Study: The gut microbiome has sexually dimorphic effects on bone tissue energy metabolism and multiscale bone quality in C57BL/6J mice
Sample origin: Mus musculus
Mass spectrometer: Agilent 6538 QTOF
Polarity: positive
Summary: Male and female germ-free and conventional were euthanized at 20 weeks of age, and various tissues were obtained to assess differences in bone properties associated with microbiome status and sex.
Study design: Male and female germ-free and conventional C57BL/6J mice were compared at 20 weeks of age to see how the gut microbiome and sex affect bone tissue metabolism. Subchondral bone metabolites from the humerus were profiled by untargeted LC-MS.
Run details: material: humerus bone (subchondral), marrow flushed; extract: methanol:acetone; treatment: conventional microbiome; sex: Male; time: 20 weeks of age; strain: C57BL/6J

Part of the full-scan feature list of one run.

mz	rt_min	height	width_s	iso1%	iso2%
267.113	15.69	1.2e3	26	-	-
262.918	15.69	9.7e2	15	-	-
270.912	15.74	1.2e3	22	-	-
231.900	15.78	1.3e3	7	-	-
102.088	15.78	1.1e3	8	-	-
152.115	15.81	1.6e3	49	-	-
305.239	15.83	1.5e3	8	-	-
102.937	15.83	1.5e3	33	-	-
120.968	15.85	3.2e3	46	-	-
158.972	15.85	1.5e3	12	-	-
134.940	15.85	1.4e3	14	-	-
132.099	15.85	1.3e3	42	-	-
126.957	15.85	1.3e3	8	-	-
116.992	15.85	1.1e3	12	-	-
200.950	15.85	8.2e2	11	-	-
193.159	15.88	1.3e3	33	-	-
215.119	15.92	1.2e3	23	-	-
128.948	15.94	1.3e3	12	-	-
138.097	15.97	6.5e3	75	-	-
141.957	15.97	2.5e3	22	-	-
100.928	15.97	2.3e3	19	-	-
193.991	15.97	1.3e3	15	-	-
111.940	15.99	1.5e3	41	-	-
218.915	15.99	1.3e3	12	-	-
425.210	15.99	1.2e3	11	-	-
200.901	15.99	8.1e2	10	-	-
130.155	16.01	1.4e3	41	-	-
195.909	16.01	1.4e3	14	-	-
267.113	16.03	1.2e3	16	-	-
176.986	16.03	1.2e3	7	-	-
215.083	16.03	1.1e3	20	-	-
166.128	16.03	1.1e3	26	-	-
267.261	16.03	8.1e2	12	-	-
114.951	16.08	1.7e3	11	-	-
270.912	16.08	1.2e3	12	-	-
120.078	16.10	1.4e3	38	-	-
214.915	16.13	3.2e3	31	-	-
164.925	16.13	1.5e3	57	-	-
231.900	16.15	1.8e3	15	-	-
161.981	16.15	1.5e3	11	-	-
120.964	16.17	3.3e3	68	-	-
126.997	16.17	1.4e3	8	-	-
110.056	16.17	1.2e3	20	-	-
319.219	16.19	1.3e3	16	-	-
193.991	16.19	1.1e3	8	-	-
285.271	16.22	2.0e3	16	-	-
381.291	16.22	1.5e3	38	-	-
162.916	16.22	1.3e3	35	-	-
114.955	16.26	1.6e3	14	-	-
193.923	16.26	9.2e2	15	-	-
245.095	16.28	1.7e3	93	-	-
114.914	16.28	1.5e3	5	-	-
195.909	16.28	1.4e3	16	-	-
138.961	16.31	1.3e3	16	-	-
152.901	16.31	9.1e2	15	-	-
288.918	16.33	1.5e3	16	-	-
220.927	16.33	1.2e3	12	-	-
276.886	16.33	1.0e3	12	-	-
118.907	16.35	1.7e3	11	-	-
224.904	16.35	8.3e2	8	-	-
132.063	16.40	1.8e3	40	-	-
295.188	16.40	1.4e3	20	-	-
160.176	16.40	1.1e3	18	-	-
134.940	16.40	9.9e2	23	-	-
277.210	16.40	8.3e2	11	-	-
301.134	16.42	1.8e3	84	-	-
220.932	16.42	1.6e3	40	-	-
126.961	16.44	1.6e3	14	-	-
114.914	16.47	1.8e3	12	-	-
142.945	16.49	1.2e3	22	-	-
102.937	16.51	1.8e3	20	-	-
305.148	16.51	1.6e3	27	-	-
104.104	16.51	1.1e3	11	-	-
100.074	16.53	1.2e3	11	-	-
262.918	16.53	9.8e2	10	-	-
120.968	16.56	3.4e3	15	-	-
168.951	16.56	1.8e3	18	-	-
110.067	16.56	1.7e3	67	-	-
152.115	16.56	1.5e3	35	-	-
110.056	16.56	1.4e3	18	-	-
102.127	16.56	1.2e3	12	-	-
114.955	16.58	2.4e3	15	-	-
300.910	16.58	9.6e2	22	-	-
158.972	16.60	2.0e3	41	-	-
117.931	16.60	1.4e3	16	-	-
353.263	16.62	2.7e3	113	-	-
297.158	16.62	1.4e3	10	-	-
124.036	16.62	8.5e2	11	-	-
176.986	16.62	8.1e2	8	-	-
231.905	16.65	1.7e3	69	-	-
161.977	16.65	1.4e3	31	-	-
289.119	16.65	1.0e3	11	-	-
425.210	16.65	9.7e2	34	-	-
217.103	16.69	3.4e3	10	-	-
285.276	16.69	2.5e3	50	-	-
126.957	16.72	1.5e3	18	-	-
288.918	16.72	1.1e3	26	-	-
111.940	16.74	1.8e3	27	-	-
305.154	16.74	1.5e3	49	-	-
214.136	16.74	1.4e3	7	-	-
146.077	16.74	1.3e3	14	-	-
305.239	16.74	8.8e2	10	-	-
120.968	16.78	4.1e3	10	-	-
160.176	16.78	1.8e3	22	-	-
134.887	16.78	1.2e3	19	-	-
226.901	16.81	1.7e3	57	-	-
100.074	16.81	1.2e3	8	-	-
231.249	16.81	1.1e3	7	-	-
285.271	16.83	2.3e3	20	-	-
143.995	16.83	1.9e3	94	-	-
130.982	16.83	1.2e3	18	-	-
138.101	16.85	4.1e3	29	-	-
276.881	16.85	1.0e3	19	-	-
168.951	16.87	2.2e3	10	-	-
137.106	16.87	2.0e3	41	-	-
243.936	16.90	1.4e3	35	-	-
114.955	16.92	2.8e3	8	-	-
305.148	16.92	1.5e3	14	-	-
161.981	16.92	1.4e3	26	-	-
158.959	16.97	1.7e3	78	-	-
1521.952	16.97	1.2e3	91	-	-
215.083	16.99	1.4e3	22	-	-
137.102	17.01	1.2e3	8	-	-
195.909	17.01	1.1e3	18	-	-
193.972	17.03	1.2e3	25	-	-
215.124	17.03	9.7e2	19	-	-
114.951	17.06	2.6e3	10	-	-
126.124	17.06	2.2e3	90	-	-
128.956	17.06	1.6e3	10	-	-
193.923	17.06	1.3e3	10	-	-
240.958	17.06	1.2e3	12	-	-
305.154	17.06	1.1e3	8	-	-
141.953	17.08	4.1e3	61	-	-
294.896	17.08	2.1e3	75	-	-
126.965	17.08	1.6e3	11	-	-
160.176	17.08	9.9e2	10	-	-
148.906	17.10	1.4e3	14	-	-
218.915	17.10	1.3e3	25	-	-
110.974	17.10	1.2e3	16	-	-
152.115	17.10	1.0e3	8	-	-
123.139	17.10	8.7e2	16	-	-
198.909	17.12	1.9e3	105	-	-
105.940	17.12	1.4e3	14	-	-
141.933	17.12	8.2e2	11	-	-
132.063	17.15	1.9e3	54	-	-
147.028	17.17	3.2e3	40	-	-
111.943	17.19	2.0e3	12	-	-
132.099	17.19	1.4e3	68	-	-
125.960	17.19	8.2e2	12	-	-
126.062	17.24	1.4e3	48	-	-
114.088	17.24	1.2e3	11	-	-
120.949	17.26	1.9e3	33	-	-
121.964	17.26	1.1e3	16	-	-
140.915	17.26	1.1e3	7	-	-
141.957	17.28	4.7e3	11	-	-
111.940	17.28	2.0e3	25	-	-
134.891	17.28	1.6e3	30	-	-
126.997	17.28	1.6e3	75	-	-
109.099	17.31	1.3e3	12	-	-
100.074	17.31	1.2e3	14	-	-
217.103	17.33	4.8e3	52	-	-
239.234	17.33	1.4e3	25	-	-
217.097	17.35	4.0e3	38	-	-
137.106	17.35	2.0e3	38	-	-
161.977	17.35	1.5e3	33	-	-
105.008	17.35	1.4e3	15	-	-
110.970	17.35	1.4e3	11	-	-
142.954	17.35	1.2e3	14	-	-
142.974	17.37	3.6e3	38	-	-
126.957	17.37	1.7e3	20	-	-
425.210	17.37	1.2e3	11	-	-
243.936	17.40	1.2e3	15	-	-
142.970	17.42	2.4e3	8	-	-
305.148	17.42	1.7e3	15	-	-
102.127	17.42	1.4e3	22	-	-
123.054	17.46	3.2e3	68	-	-
99.998	17.46	2.3e3	237	-	-
142.945	17.46	1.0e3	5	-	-
168.933	17.51	3.3e3	125	-	-
248.893	17.51	1.6e3	84	-	-
149.935	17.51	1.1e3	12	-	-
320.893	17.51	9.6e2	11	-	-
130.982	17.53	1.5e3	26	-	-
178.024	17.53	1.4e3	40	-	-
114.010	17.53	9.3e2	15	-	-
105.940	17.56	1.7e3	60	-	-
193.928	17.56	1.6e3	20	-	-
231.249	17.56	1.4e3	14	-	-
111.011	17.56	1.2e3	12	-	-
205.905	17.56	1.1e3	14	-	-
270.912	17.58	1.7e3	40	-	-
215.119	17.58	1.1e3	10	-	-
137.962	17.60	3.0e3	113	-	-
288.918	17.60	1.3e3	12	-	-
162.912	17.60	1.0e3	11	-	-
244.910	17.62	3.0e3	15	-	-
126.965	17.62	1.5e3	14	-	-
285.276	17.65	1.9e3	19	-	-
297.158	17.65	1.1e3	14	-	-
142.974	17.67	3.4e3	169	-	-
